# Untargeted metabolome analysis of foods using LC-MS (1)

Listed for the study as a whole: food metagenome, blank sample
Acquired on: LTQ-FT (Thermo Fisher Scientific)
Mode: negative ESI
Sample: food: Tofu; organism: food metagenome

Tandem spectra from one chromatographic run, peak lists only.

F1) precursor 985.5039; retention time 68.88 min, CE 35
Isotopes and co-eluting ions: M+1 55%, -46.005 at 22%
967.4934 ... 1.000; 954.0059 ... 0.248; 874.4401 ... 0.201;
923.4688 ... 0.181; 965.5178 ... 0.173; 569.7889 ... 0.147;
851.3118 ... 0.140; 364.0229 ... 0.131; 943.2368 ... 0.106;
759.2906 ... 0.093; 840.4811 ... 0.091; 734.7656 ... 0.089;
421.6801 ... 0.088; 713.9564 ... 0.081; 363.3034 ... 0.072;
880.6775 ... 0.067; 865.5034 ... 0.064; 617.6068 ... 0.049

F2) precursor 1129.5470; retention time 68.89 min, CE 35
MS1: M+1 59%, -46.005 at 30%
431.3304 ... 1.000; 810.2233 ... 0.518; 916.0725 ... 0.278

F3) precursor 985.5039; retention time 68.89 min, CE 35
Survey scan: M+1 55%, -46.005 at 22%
968.3784 ... 1.000; 659.4192 ... 0.847; 500.4174 ... 0.783;
882.5178 ... 0.769; 966.1487 ... 0.474; 354.1740 ... 0.470;
840.5360 ... 0.387; 969.0820 ... 0.328; 896.5851 ... 0.295;
669.4385 ... 0.278; 922.6382 ... 0.277; 810.4945 ... 0.258;
912.6685 ... 0.232; 867.4662 ... 0.179

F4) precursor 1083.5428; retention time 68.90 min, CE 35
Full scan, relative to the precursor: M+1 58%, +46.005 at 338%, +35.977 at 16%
983.5634 ... 1.000; 651.5032 ... 0.601; 723.3098 ... 0.447;
1065.4165 ... 0.400; 921.5270 ... 0.340; 741.4747 ... 0.322;
969.6145 ... 0.302; 895.5684 ... 0.290; 733.5540 ... 0.248;
583.5750 ... 0.159; 941.4978 ... 0.124; 1021.4897 ... 0.098;
1041.6407 ... 0.093; 563.6409 ... 0.091; 957.4634 ... 0.086;
759.7133 ... 0.084; 457.4426 ... 0.049; 581.4812 ... 0.043

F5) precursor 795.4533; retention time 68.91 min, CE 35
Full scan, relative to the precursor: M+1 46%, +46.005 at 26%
615.5313 ... 1.000; 437.4883 ... 0.315; 457.4263 ... 0.304;
525.6151 ... 0.271; 633.5009 ... 0.098; 553.3206 ... 0.073;
751.6378 ... 0.062; 409.4734 ... 0.059; 525.0132 ... 0.039;
467.5226 ... 0.030; 465.3821 ... 0.028; 527.4158 ... 0.026;
497.5443 ... 0.024; 597.2477 ... 0.023; 337.0307 ... 0.022;
439.4973 ... 0.022

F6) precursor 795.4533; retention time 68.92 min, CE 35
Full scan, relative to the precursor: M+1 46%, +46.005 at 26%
615.4855 ... 1.000; 616.5035 ... 0.387; 525.4249 ... 0.346;
437.5161 ... 0.311; 457.4539 ... 0.305; 633.5010 ... 0.135;
409.4477 ... 0.089; 458.4126 ... 0.088; 526.4662 ... 0.081;
553.2972 ... 0.075; 634.6445 ... 0.058; 733.4634 ... 0.057;
751.6503 ... 0.047; 463.6511 ... 0.046; 597.5751 ... 0.039;
279.2137 ... 0.038; 498.7502 ... 0.032; 425.6732 ... 0.024

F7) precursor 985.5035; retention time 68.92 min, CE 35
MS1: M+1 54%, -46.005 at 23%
967.3831 ... 1.000; 968.4116 ... 0.840; 734.3062 ... 0.504;
939.5729 ... 0.499; 839.6643 ... 0.489; 926.4379 ... 0.434;
725.6332 ... 0.409; 570.3048 ... 0.370; 924.7410 ... 0.319;
641.3453 ... 0.260; 824.7767 ... 0.157; 912.4902 ... 0.114;
840.5045 ... 0.098; 954.2280 ... 0.090

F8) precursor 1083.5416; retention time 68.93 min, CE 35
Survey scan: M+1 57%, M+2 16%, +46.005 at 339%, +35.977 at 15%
983.6136 ... 1.000; 651.5457 ... 0.812; 969.6085 ... 0.407;
1065.6101 ... 0.406; 741.5096 ... 0.403; 895.5737 ... 0.396;
921.4858 ... 0.316; 723.3809 ... 0.238; 733.4092 ... 0.154;
941.5690 ... 0.140; 957.5270 ... 0.124; 563.4496 ... 0.098;
583.5002 ... 0.074; 751.3188 ... 0.065; 1039.6543 ... 0.054;
903.6023 ... 0.041; 759.5067 ... 0.041; 1041.5513 ... 0.035

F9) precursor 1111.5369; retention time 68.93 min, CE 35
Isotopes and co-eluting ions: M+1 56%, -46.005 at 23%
880.8025 ... 1.000; 1068.5507 ... 0.888; 1092.4939 ... 0.393;
1050.5011 ... 0.376; 733.5747 ... 0.283; 1027.6473 ... 0.252;
1006.5608 ... 0.250; 923.5072 ... 0.199; 734.7462 ... 0.197;
1093.4517 ... 0.186; 1051.4618 ... 0.153; 964.7053 ... 0.148;
1010.7839 ... 0.148; 1069.4265 ... 0.123; 741.3131 ... 0.114;
407.2399 ... 0.097; 725.2949 ... 0.087; 848.1852 ... 0.086

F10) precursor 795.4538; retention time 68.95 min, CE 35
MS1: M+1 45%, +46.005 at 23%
615.4882 ... 1.000; 457.4359 ... 0.325; 525.4896 ... 0.277;
409.4044 ... 0.105; 553.3903 ... 0.100; 633.5354 ... 0.077;
497.3910 ... 0.056; 751.5944 ... 0.055; 597.5598 ... 0.053;
425.5137 ... 0.052; 527.5374 ... 0.030; 278.8122 ... 0.025;
733.3001 ... 0.023

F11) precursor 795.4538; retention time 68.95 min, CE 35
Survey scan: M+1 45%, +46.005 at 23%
615.4721 ... 1.000; 457.4504 ... 0.519; 616.4516 ... 0.352;
437.3496 ... 0.254; 525.4767 ... 0.214; 553.3751 ... 0.115;
438.3466 ... 0.107; 633.3998 ... 0.088; 751.5346 ... 0.070;
571.7230 ... 0.058; 458.4002 ... 0.057; 526.4236 ... 0.057;
634.5781 ... 0.056; 597.6247 ... 0.049; 572.5097 ... 0.048;
480.4258 ... 0.043; 337.0256 ... 0.041; 483.4734 ... 0.040

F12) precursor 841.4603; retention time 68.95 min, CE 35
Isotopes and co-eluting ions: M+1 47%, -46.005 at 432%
823.4412 ... 1.000; 837.8322 ... 0.707; 679.4902 ... 0.516;
511.0690 ... 0.271

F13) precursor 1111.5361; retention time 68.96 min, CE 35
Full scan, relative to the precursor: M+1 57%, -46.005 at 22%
880.4999 ... 1.000; 1069.6459 ... 0.618; 1068.6455 ... 0.468;
1093.4294 ... 0.395; 732.8951 ... 0.251; 845.6255 ... 0.251;
734.3240 ... 0.233; 881.7081 ... 0.215; 1010.5839 ... 0.203;
863.5562 ... 0.186; 1067.7013 ... 0.176; 1011.6228 ... 0.161;
1051.5864 ... 0.156; 1007.5703 ... 0.131; 1075.3972 ... 0.077;
587.5563 ... 0.070; 950.6425 ... 0.069; 941.5449 ... 0.066

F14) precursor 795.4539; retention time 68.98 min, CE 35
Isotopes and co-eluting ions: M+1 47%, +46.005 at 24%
615.4870 ... 1.000; 616.5750 ... 0.357; 457.4922 ... 0.352;
525.4703 ... 0.332; 437.5262 ... 0.288; 633.4881 ... 0.116;
458.4067 ... 0.097; 438.4423 ... 0.096; 526.4194 ... 0.087;
455.4657 ... 0.061; 553.4699 ... 0.059; 751.4984 ... 0.050;
483.4145 ... 0.046; 409.4852 ... 0.044; 329.2569 ... 0.041;
426.5168 ... 0.034; 733.4456 ... 0.032; 597.5453 ... 0.032

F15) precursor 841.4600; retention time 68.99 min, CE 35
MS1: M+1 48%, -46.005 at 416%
511.2830 ... 1.000; 269.2674 ... 0.714; 532.4007 ... 0.387;
765.5627 ... 0.222

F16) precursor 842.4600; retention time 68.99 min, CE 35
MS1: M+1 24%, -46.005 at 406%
782.3461 ... 1.000; 528.6487 ... 0.900; 716.4566 ... 0.716;
450.2166 ... 0.590; 755.7123 ... 0.590; 455.4463 ... 0.381;
742.3802 ... 0.355; 697.4058 ... 0.323; 754.9778 ... 0.306;
395.2412 ... 0.280; 484.9398 ... 0.231

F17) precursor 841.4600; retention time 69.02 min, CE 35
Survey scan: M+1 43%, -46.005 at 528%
549.3076 ... 1.000; 543.6430 ... 0.274; 330.3728 ... 0.219

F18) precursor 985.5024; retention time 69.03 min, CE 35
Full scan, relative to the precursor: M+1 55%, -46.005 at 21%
926.0975 ... 1.000; 924.8612 ... 0.900; 642.3871 ... 0.568;
949.7080 ... 0.519; 913.6194 ... 0.513; 965.5647 ... 0.389;
861.3987 ... 0.375; 856.4855 ... 0.329; 514.6781 ... 0.279;
911.7314 ... 0.270; 876.4141 ... 0.266; 465.0133 ... 0.259;
951.5363 ... 0.258; 778.6407 ... 0.243; 779.3684 ... 0.224;
395.1630 ... 0.214; 968.5535 ... 0.204; 663.5068 ... 0.177

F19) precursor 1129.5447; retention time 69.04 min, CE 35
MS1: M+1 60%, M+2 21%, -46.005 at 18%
1041.6533 ... 1.000; 1083.6821 ... 0.267; 1037.1211 ... 0.239;
850.3733 ... 0.135; 647.6406 ... 0.091; 312.9822 ... 0.071;
449.0388 ... 0.049; 796.5829 ... 0.040

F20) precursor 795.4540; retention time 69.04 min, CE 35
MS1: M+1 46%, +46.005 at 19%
616.4721 ... 1.000; 617.5391 ... 0.894; 458.4152 ... 0.489;
438.3735 ... 0.342; 615.4243 ... 0.266; 457.5447 ... 0.262;
526.6400 ... 0.239; 554.5335 ... 0.161; 528.4727 ... 0.134;
634.3760 ... 0.114; 753.3758 ... 0.092; 498.2171 ... 0.091;
635.6229 ... 0.091; 459.4150 ... 0.090; 410.4603 ... 0.084;
525.8884 ... 0.076; 468.6730 ... 0.076; 527.4880 ... 0.071

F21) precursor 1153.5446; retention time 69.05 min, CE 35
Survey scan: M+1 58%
1109.6023 ... 1.000; 1108.4917 ... 0.944; 1107.1689 ... 0.165;
1106.4559 ... 0.099; 941.6790 ... 0.098; 1091.6118 ... 0.083;
1047.4058 ... 0.080; 1067.7175 ... 0.066; 942.5710 ... 0.062;
1032.8276 ... 0.036; 783.5510 ... 0.035; 1134.7002 ... 0.035;
782.4957 ... 0.027; 1084.5598 ... 0.027

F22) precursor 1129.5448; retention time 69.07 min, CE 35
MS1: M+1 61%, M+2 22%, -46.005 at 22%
1041.4536 ... 1.000; 1109.2834 ... 0.510; 1065.3345 ... 0.274;
871.6232 ... 0.204; 955.5104 ... 0.177; 657.0575 ... 0.176;
1068.2411 ... 0.164; 760.9377 ... 0.156; 795.6533 ... 0.136;
986.7086 ... 0.127; 917.5537 ... 0.116; 1113.0847 ... 0.112;
951.4700 ... 0.108; 904.3344 ... 0.083; 893.0966 ... 0.068

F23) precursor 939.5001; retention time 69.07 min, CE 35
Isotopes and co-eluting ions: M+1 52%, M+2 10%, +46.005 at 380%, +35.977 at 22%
921.4241 ... 1.000; 877.5721 ... 0.533; 731.4607 ... 0.396;
523.5472 ... 0.300; 455.5252 ... 0.286; 613.3929 ... 0.277;
793.6204 ... 0.251; 595.3932 ... 0.181; 507.3465 ... 0.166;
435.4163 ... 0.126; 437.5068 ... 0.074; 407.4730 ... 0.070;
749.5254 ... 0.066; 579.5412 ... 0.059; 775.5340 ... 0.053;
795.4197 ... 0.038; 522.9214 ... 0.037; 631.4839 ... 0.031

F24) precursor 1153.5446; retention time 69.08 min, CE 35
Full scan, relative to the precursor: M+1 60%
1109.6858 ... 1.000; 1108.9684 ... 0.870; 1106.7081 ... 0.780;
1107.5520 ... 0.445; 1130.2322 ... 0.277; 965.2682 ... 0.233;
941.4973 ... 0.209; 754.6154 ... 0.161; 1091.5958 ... 0.126;
573.4454 ... 0.118; 944.8473 ... 0.082; 1063.9756 ... 0.064

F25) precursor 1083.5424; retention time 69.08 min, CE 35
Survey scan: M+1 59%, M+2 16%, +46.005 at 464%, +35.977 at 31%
651.5118 ... 1.000; 983.5005 ... 0.766; 969.5397 ... 0.708;
1065.5166 ... 0.628; 984.5372 ... 0.583; 652.5786 ... 0.530;
1066.5247 ... 0.492; 723.4538 ... 0.401; 970.5588 ... 0.363;
741.5363 ... 0.292; 921.4554 ... 0.290; 724.3506 ... 0.246;
895.5269 ... 0.230; 583.5529 ... 0.229; 922.5176 ... 0.226;
742.5559 ... 0.198; 896.5972 ... 0.167; 941.6008 ... 0.150

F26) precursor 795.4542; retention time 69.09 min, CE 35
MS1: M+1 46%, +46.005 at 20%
616.5893 ... 1.000; 617.5011 ... 0.587; 438.5336 ... 0.257;
615.7097 ... 0.248; 526.5933 ... 0.215; 458.6652 ... 0.187;
634.6020 ... 0.167; 459.5356 ... 0.156; 457.4235 ... 0.132;
527.5167 ... 0.104; 466.3379 ... 0.083; 635.4804 ... 0.081;
409.3337 ... 0.060; 734.3499 ... 0.060; 525.7807 ... 0.053;
467.4467 ... 0.052; 484.3287 ... 0.051; 753.6843 ... 0.050

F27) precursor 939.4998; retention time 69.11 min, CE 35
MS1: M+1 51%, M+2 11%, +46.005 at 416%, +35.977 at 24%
921.5206 ... 1.000; 877.4814 ... 0.649; 613.4992 ... 0.586;
731.4241 ... 0.471; 523.4509 ... 0.391; 455.4806 ... 0.333;
793.5412 ... 0.289; 507.5473 ... 0.220; 435.4734 ... 0.197;
595.3990 ... 0.187; 749.5001 ... 0.097; 920.8701 ... 0.073;
775.5758 ... 0.062; 796.4022 ... 0.057; 569.4614 ... 0.051;
824.5677 ... 0.046; 551.5142 ... 0.043; 631.6238 ... 0.043

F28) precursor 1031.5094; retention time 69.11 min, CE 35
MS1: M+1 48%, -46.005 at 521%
993.5377 ... 1.000; 931.6072 ... 0.337; 870.7836 ... 0.293;
995.5979 ... 0.282; 783.5719 ... 0.175; 1001.2883 ... 0.152;
1012.2993 ... 0.124; 730.4517 ... 0.108; 913.3085 ... 0.108;
935.7675 ... 0.088; 1002.1541 ... 0.068

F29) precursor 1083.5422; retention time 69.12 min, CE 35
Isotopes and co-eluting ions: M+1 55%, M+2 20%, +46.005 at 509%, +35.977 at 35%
983.6062 ... 1.000; 984.5630 ... 0.904; 1066.5627 ... 0.874;
652.6865 ... 0.698; 970.4802 ... 0.672; 651.5291 ... 0.550;
741.4484 ... 0.523; 969.5846 ... 0.513; 1065.5601 ... 0.493;
742.6179 ... 0.465; 723.3593 ... 0.400; 922.5095 ... 0.387;
896.5962 ... 0.254; 724.4396 ... 0.201; 1040.7505 ... 0.199;
942.7401 ... 0.188; 957.5459 ... 0.155; 895.4788 ... 0.148

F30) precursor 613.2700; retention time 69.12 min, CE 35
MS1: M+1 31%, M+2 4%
581.2006 ... 1.000; 537.4047 ... 0.926; 495.2451 ... 0.034;
569.3742 ... 0.029

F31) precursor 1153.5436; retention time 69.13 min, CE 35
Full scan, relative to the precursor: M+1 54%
1109.5455 ... 1.000; 1106.4391 ... 0.883; 1108.6283 ... 0.459;
1107.5913 ... 0.447; 975.2853 ... 0.213; 1090.5360 ... 0.090;
923.2703 ... 0.071; 783.6465 ... 0.063; 1096.3619 ... 0.049;
1084.5332 ... 0.048; 707.0139 ... 0.046; 942.0403 ... 0.042;
849.6289 ... 0.040; 943.5588 ... 0.040; 797.7500 ... 0.037;
944.5057 ... 0.035; 1135.6074 ... 0.030; 1110.6154 ... 0.030

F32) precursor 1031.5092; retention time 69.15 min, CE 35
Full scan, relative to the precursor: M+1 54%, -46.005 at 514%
995.6646 ... 1.000; 991.0408 ... 0.998; 987.5183 ... 0.518;
941.1256 ... 0.507; 993.2048 ... 0.363; 999.4879 ... 0.339

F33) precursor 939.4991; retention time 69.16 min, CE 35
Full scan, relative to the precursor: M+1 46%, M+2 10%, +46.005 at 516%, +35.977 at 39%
921.4957 ... 1.000; 877.4628 ... 0.579; 613.4975 ... 0.466;
731.5482 ... 0.387; 523.4935 ... 0.315; 455.5098 ... 0.252;
793.5811 ... 0.219; 435.4318 ... 0.213; 595.4061 ... 0.147;
507.5150 ... 0.129; 407.4394 ... 0.108; 749.5510 ... 0.080;
551.5055 ... 0.062; 824.5464 ... 0.061; 423.4927 ... 0.057;
730.8730 ... 0.040; 569.4855 ... 0.039; 775.4809 ... 0.039

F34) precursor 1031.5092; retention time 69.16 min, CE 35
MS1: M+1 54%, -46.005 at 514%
673.2641 ... 1.000; 988.5404 ... 0.836; 536.6227 ... 0.809;
905.3036 ... 0.790; 1013.0032 ... 0.549; 994.5828 ... 0.432;
986.6449 ... 0.373; 886.2911 ... 0.275; 818.8999 ... 0.137

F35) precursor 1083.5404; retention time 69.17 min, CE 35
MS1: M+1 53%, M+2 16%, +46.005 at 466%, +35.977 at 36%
983.6111 ... 1.000; 969.5325 ... 0.985; 651.5281 ... 0.884;
984.5618 ... 0.690; 1065.5171 ... 0.581; 652.5301 ... 0.528;
723.4330 ... 0.478; 741.4523 ... 0.460; 921.6333 ... 0.358;
1066.6136 ... 0.315; 724.3583 ... 0.255; 895.3865 ... 0.254;
922.5756 ... 0.250; 583.4334 ... 0.232; 941.5089 ... 0.206;
970.5554 ... 0.187; 733.5356 ... 0.175; 1039.5613 ... 0.170

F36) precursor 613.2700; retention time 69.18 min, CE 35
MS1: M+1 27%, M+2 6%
537.3132 ... 1.000; 581.2431 ... 0.986; 495.2250 ... 0.047;
569.1622 ... 0.022; 285.1044 ... 0.020

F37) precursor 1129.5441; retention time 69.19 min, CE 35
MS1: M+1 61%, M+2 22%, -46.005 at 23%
965.2604 ... 1.000; 1109.3037 ... 0.686; 1075.2754 ... 0.655;
997.6002 ... 0.595; 764.3809 ... 0.552; 1069.4834 ... 0.438;
1002.3820 ... 0.404; 966.6597 ... 0.346

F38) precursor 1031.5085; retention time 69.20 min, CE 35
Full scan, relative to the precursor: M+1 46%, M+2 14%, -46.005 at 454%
995.3984 ... 1.000; 993.4600 ... 0.768; 985.2814 ... 0.410;
957.5293 ... 0.388; 645.6661 ... 0.087

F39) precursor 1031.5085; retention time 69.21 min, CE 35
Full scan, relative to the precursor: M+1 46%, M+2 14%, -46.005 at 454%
994.2004 ... 1.000; 969.5106 ... 0.984; 936.5231 ... 0.688;
758.7164 ... 0.550; 331.1317 ... 0.358; 985.8446 ... 0.305;
912.3582 ... 0.299; 944.2668 ... 0.278; 1017.3264 ... 0.231;
886.5125 ... 0.137

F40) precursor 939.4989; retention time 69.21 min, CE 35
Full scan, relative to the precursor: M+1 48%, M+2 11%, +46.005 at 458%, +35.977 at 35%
922.5207 ... 1.000; 921.4322 ... 0.968; 877.4454 ... 0.539;
878.5402 ... 0.489; 731.4977 ... 0.424; 613.4456 ... 0.391;
614.4851 ... 0.388; 523.5286 ... 0.335; 455.4354 ... 0.326;
732.5421 ... 0.292; 524.5384 ... 0.250; 456.4226 ... 0.198;
793.5209 ... 0.185; 435.3977 ... 0.165; 595.2955 ... 0.151;
794.4131 ... 0.137; 596.3708 ... 0.124; 407.3857 ... 0.097

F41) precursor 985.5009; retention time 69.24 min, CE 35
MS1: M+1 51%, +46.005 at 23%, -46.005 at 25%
967.4016 ... 1.000; 923.5941 ... 0.694; 659.4138 ... 0.440;
953.5245 ... 0.419; 777.5170 ... 0.313; 569.5314 ... 0.305;
795.3671 ... 0.209; 641.1984 ... 0.142; 501.3343 ... 0.124;
783.0005 ... 0.109; 925.5457 ... 0.104; 839.5002 ... 0.096;
893.7618 ... 0.091; 966.4271 ... 0.089; 481.1497 ... 0.088;
942.5173 ... 0.082; 423.4624 ... 0.080; 597.4945 ... 0.080

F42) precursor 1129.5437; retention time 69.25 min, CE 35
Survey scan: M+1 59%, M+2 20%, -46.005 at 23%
1109.5377 ... 1.000; 1111.4934 ... 0.779; 997.5951 ... 0.650;
407.1240 ... 0.317; 1041.6868 ... 0.231; 1108.7789 ... 0.191

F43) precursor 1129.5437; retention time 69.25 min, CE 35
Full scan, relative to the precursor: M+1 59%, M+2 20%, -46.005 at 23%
1093.4423 ... 1.000; 815.4998 ... 0.792; 1111.8306 ... 0.680;
689.0303 ... 0.461; 1055.9780 ... 0.351; 1058.4744 ... 0.310;
1070.1893 ... 0.274; 938.3582 ... 0.251; 954.4863 ... 0.251

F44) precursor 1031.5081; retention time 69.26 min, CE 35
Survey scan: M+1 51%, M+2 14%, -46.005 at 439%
1014.3403 ... 1.000; 782.6946 ... 0.798; 888.1193 ... 0.753;
961.4236 ... 0.671; 994.5985 ... 0.584; 988.0659 ... 0.519;
909.6990 ... 0.286; 779.2397 ... 0.177

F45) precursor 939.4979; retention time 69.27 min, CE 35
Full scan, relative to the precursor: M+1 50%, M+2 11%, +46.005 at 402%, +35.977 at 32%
921.4752 ... 1.000; 922.4464 ... 0.839; 523.4009 ... 0.648;
613.4210 ... 0.556; 877.4676 ... 0.554; 731.4161 ... 0.467;
878.5667 ... 0.451; 614.4706 ... 0.418; 732.4808 ... 0.349;
455.4669 ... 0.335; 524.5273 ... 0.269; 595.3368 ... 0.211;
794.5031 ... 0.207; 793.3653 ... 0.207; 435.4640 ... 0.162;
596.3984 ... 0.162; 456.4528 ... 0.151; 795.5469 ... 0.105

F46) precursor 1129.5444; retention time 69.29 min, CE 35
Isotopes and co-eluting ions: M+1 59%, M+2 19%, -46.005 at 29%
1051.4984 ... 1.000; 1014.4534 ... 0.772; 897.5137 ... 0.592;
733.5037 ... 0.589; 449.1672 ... 0.456; 1087.5647 ... 0.425;
945.2720 ... 0.336; 1005.5815 ... 0.328; 1069.7278 ... 0.320;
555.3799 ... 0.294; 467.8919 ... 0.272; 1075.5159 ... 0.240;
964.5955 ... 0.113

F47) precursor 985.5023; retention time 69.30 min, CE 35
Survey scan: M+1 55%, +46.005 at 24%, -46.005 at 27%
923.6133 ... 1.000; 777.4791 ... 0.574; 924.4617 ... 0.564;
925.5114 ... 0.553; 968.4668 ... 0.501; 569.7103 ... 0.424;
659.4926 ... 0.395; 384.3183 ... 0.243; 778.7263 ... 0.240;
953.7227 ... 0.240; 716.1506 ... 0.239; 882.6121 ... 0.219;
642.4399 ... 0.201; 854.3925 ... 0.175; 967.4929 ... 0.171;
942.4729 ... 0.163; 377.2504 ... 0.152; 660.4434 ... 0.150

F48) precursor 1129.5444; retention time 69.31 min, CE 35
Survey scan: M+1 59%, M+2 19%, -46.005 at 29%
1061.5845 ... 1.000; 799.7805 ... 0.980; 1039.8243 ... 0.980;
463.2964 ... 0.521; 950.6591 ... 0.440; 1067.5742 ... 0.302;
1030.9534 ... 0.274; 746.6786 ... 0.250

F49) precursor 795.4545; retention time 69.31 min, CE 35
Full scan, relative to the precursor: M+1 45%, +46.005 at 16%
615.5296 ... 1.000; 525.5500 ... 0.190; 329.2634 ... 0.170;
457.4465 ... 0.167; 437.4495 ... 0.138; 465.1766 ... 0.119;
633.5807 ... 0.063; 597.2946 ... 0.049; 571.4205 ... 0.040;
553.4825 ... 0.038; 483.4637 ... 0.030; 523.9950 ... 0.029;
467.5245 ... 0.027; 359.3196 ... 0.026; 279.1169 ... 0.020;
751.2819 ... 0.020

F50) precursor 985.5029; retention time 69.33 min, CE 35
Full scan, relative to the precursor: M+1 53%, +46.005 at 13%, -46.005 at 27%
659.5359 ... 1.000; 967.4796 ... 0.924; 923.4802 ... 0.799;
777.5814 ... 0.724; 641.4030 ... 0.513; 839.4159 ... 0.487;
499.5012 ... 0.444; 953.6221 ... 0.430; 942.4968 ... 0.412;
569.4113 ... 0.398; 968.5691 ... 0.354; 735.4999 ... 0.259;
597.3697 ... 0.249; 686.4680 ... 0.231; 395.1865 ... 0.229;
501.5363 ... 0.193; 810.4724 ... 0.175; 822.7181 ... 0.170

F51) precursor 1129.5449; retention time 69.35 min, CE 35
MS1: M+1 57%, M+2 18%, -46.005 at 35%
1092.5532 ... 1.000; 1067.1992 ... 0.779; 1112.0696 ... 0.443;
913.1250 ... 0.421; 703.9957 ... 0.366; 1067.8179 ... 0.365;
1072.5044 ... 0.345; 1070.4485 ... 0.165; 1108.4810 ... 0.148;
1084.7644 ... 0.135

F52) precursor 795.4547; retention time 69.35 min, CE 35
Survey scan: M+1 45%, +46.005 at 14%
615.5223 ... 1.000; 457.4581 ... 0.385; 525.5780 ... 0.274;
437.4738 ... 0.244; 465.2512 ... 0.235; 329.4052 ... 0.193;
455.3922 ... 0.106; 409.4645 ... 0.105; 633.6596 ... 0.100;
553.5551 ... 0.093; 479.4017 ... 0.064; 597.5529 ... 0.047;
467.3821 ... 0.041; 767.6021 ... 0.040; 751.4787 ... 0.039;
507.5856 ... 0.035; 425.6548 ... 0.032; 489.2867 ... 0.031

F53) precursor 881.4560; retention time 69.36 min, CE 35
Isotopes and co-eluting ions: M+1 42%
837.5514 ... 1.000; 730.5681 ... 0.086

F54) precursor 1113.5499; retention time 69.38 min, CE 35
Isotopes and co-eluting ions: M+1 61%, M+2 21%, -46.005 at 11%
1095.4691 ... 1.000; 1040.0020 ... 0.438; 1037.4746 ... 0.372;
991.5450 ... 0.331; 997.3955 ... 0.315; 1076.7159 ... 0.283;
554.6825 ... 0.228; 973.2888 ... 0.167; 1075.4791 ... 0.163;
787.5593 ... 0.153; 1094.5662 ... 0.151; 950.6259 ... 0.144

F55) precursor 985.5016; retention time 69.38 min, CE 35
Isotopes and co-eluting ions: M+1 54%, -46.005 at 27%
659.3997 ... 1.000; 924.2318 ... 0.781; 881.5103 ... 0.596;
968.7649 ... 0.580; 906.5959 ... 0.420; 942.7772 ... 0.407;
948.4539 ... 0.352; 675.1306 ... 0.343; 778.1204 ... 0.342;
967.7559 ... 0.320; 880.4675 ... 0.294; 678.5090 ... 0.278;
569.5964 ... 0.247; 736.4153 ... 0.229; 778.8242 ... 0.195;
954.6394 ... 0.178; 617.5894 ... 0.167; 941.6718 ... 0.165

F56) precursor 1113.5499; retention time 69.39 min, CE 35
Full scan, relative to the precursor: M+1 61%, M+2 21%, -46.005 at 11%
1096.0034 ... 1.000; 974.6566 ... 0.676; 756.8703 ... 0.535;
1050.2307 ... 0.374; 1053.7570 ... 0.362; 999.1892 ... 0.265;
1012.6824 ... 0.259; 1000.7261 ... 0.251; 1078.4614 ... 0.236;
1052.6589 ... 0.223; 639.1572 ... 0.181; 1097.4285 ... 0.084

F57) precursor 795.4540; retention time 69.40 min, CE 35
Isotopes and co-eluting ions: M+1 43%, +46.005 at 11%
615.4963 ... 1.000; 457.5346 ... 0.454; 525.5540 ... 0.278;
437.4510 ... 0.248; 465.2646 ... 0.171; 483.2540 ... 0.074;
409.2870 ... 0.069; 329.3474 ... 0.068; 633.4962 ... 0.060;
777.4682 ... 0.053; 425.3448 ... 0.048; 597.4412 ... 0.043;
477.4910 ... 0.042; 499.3683 ... 0.040; 337.2617 ... 0.035;
553.0483 ... 0.031; 463.4720 ... 0.028; 497.5478 ... 0.027

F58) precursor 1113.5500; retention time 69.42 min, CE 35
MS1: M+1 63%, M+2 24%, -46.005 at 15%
1053.7856 ... 1.000; 1037.7856 ... 0.880; 1039.7739 ... 0.674;
1037.1376 ... 0.573; 963.7023 ... 0.325; 1012.9797 ... 0.245;
983.3660 ... 0.240; 1028.9712 ... 0.237; 1095.2834 ... 0.203;
1007.1450 ... 0.198; 1011.6360 ... 0.197; 884.0509 ... 0.173;
893.6112 ... 0.113

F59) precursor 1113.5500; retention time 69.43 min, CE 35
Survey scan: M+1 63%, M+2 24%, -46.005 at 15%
812.5056 ... 1.000; 1009.7684 ... 0.939; 799.3072 ... 0.658;
1010.6904 ... 0.601; 775.9783 ... 0.589; 841.2476 ... 0.560;
996.0850 ... 0.502; 1014.5135 ... 0.444; 1038.4136 ... 0.428;
1029.8240 ... 0.400; 1075.1328 ... 0.341; 757.6173 ... 0.295

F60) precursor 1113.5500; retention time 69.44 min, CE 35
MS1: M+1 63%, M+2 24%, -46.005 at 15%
1025.5370 ... 1.000
